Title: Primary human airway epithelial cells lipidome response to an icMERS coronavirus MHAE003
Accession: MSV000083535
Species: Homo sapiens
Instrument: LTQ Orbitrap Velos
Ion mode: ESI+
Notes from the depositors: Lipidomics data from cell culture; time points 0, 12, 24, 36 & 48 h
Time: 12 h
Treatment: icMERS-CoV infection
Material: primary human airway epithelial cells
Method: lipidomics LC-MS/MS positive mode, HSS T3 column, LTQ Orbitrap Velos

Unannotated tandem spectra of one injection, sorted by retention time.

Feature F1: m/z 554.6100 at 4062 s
{"mz": [554.6152, 536.6055, 535.6016, 301.3299, 300.3264, 298.3385, 297.3351, 296.3318, 283.3196, 282.3163],
 "RelativeIntensity": [740, 125, 382, 113, 94, 127, 999, 746, 41, 33]}

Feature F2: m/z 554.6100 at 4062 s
{"mz": [537.0134, 536.0043],
 "RelativeIntensity": [30, 999]}

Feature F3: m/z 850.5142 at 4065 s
{"mz": [834.0264, 833.0020, 832.0509, 807.9896, 794.9686, 791.9625, 791.1067, 576.7685, 575.8567, 565.8409],
 "RelativeIntensity": [161, 566, 282, 265, 219, 419, 166, 999, 142, 152]}

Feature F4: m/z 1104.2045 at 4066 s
{"mz": [941.9642, 851.0115, 801.3820, 773.5864, 701.7824, 554.1497, 552.8528, 551.6921, 535.0178, 523.5885],
 "RelativeIntensity": [24, 30, 27, 25, 25, 36, 999, 59, 37, 54]}

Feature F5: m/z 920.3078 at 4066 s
{"mz": [737.6404, 299.0615, 295.1030, 281.0509, 239.0946, 225.0427, 221.0840, 167.0553, 149.0449, 146.9815],
 "RelativeIntensity": [182, 441, 233, 224, 527, 883, 999, 245, 532, 236]}

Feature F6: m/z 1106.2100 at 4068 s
{"mz": [554.6136, 553.6104, 552.6072, 297.3347, 296.3310],
 "RelativeIntensity": [506, 999, 508, 27, 45]}

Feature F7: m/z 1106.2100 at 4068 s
{"mz": [555.4879, 554.8207, 553.8660, 552.9086],
 "RelativeIntensity": [46, 483, 999, 502]}

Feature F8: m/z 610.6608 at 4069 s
{"mz": [591.6634, 355.0692, 353.3955, 352.3944, 299.0615, 297.3341, 296.3304, 285.0092, 221.0840, 149.0448],
 "RelativeIntensity": [596, 802, 512, 315, 408, 482, 524, 999, 542, 464]}

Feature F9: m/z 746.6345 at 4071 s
{"mz": [728.9888, 728.0493, 605.7659, 552.8639, 184.1817],
 "RelativeIntensity": [70, 25, 257, 999, 89]}

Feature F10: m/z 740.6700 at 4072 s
{"mz": [723.8992, 579.7754, 578.7896, 551.7495, 550.7373, 523.7108, 522.6954, 497.6937, 495.6840, 494.6640],
 "RelativeIntensity": [519, 999, 448, 498, 284, 487, 350, 335, 478, 443]}

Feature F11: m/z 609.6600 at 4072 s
{"mz": [590.6587, 355.0692, 353.3956, 352.3931, 301.3288, 300.3253, 297.3359, 296.3307, 285.0087, 221.0843],
 "RelativeIntensity": [637, 999, 235, 506, 434, 826, 237, 762, 293, 294]}

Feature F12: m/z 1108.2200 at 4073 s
{"mz": [556.6189, 555.6172, 554.6136, 553.6108, 552.6080, 297.3351],
 "RelativeIntensity": [148, 588, 999, 634, 155, 46]}
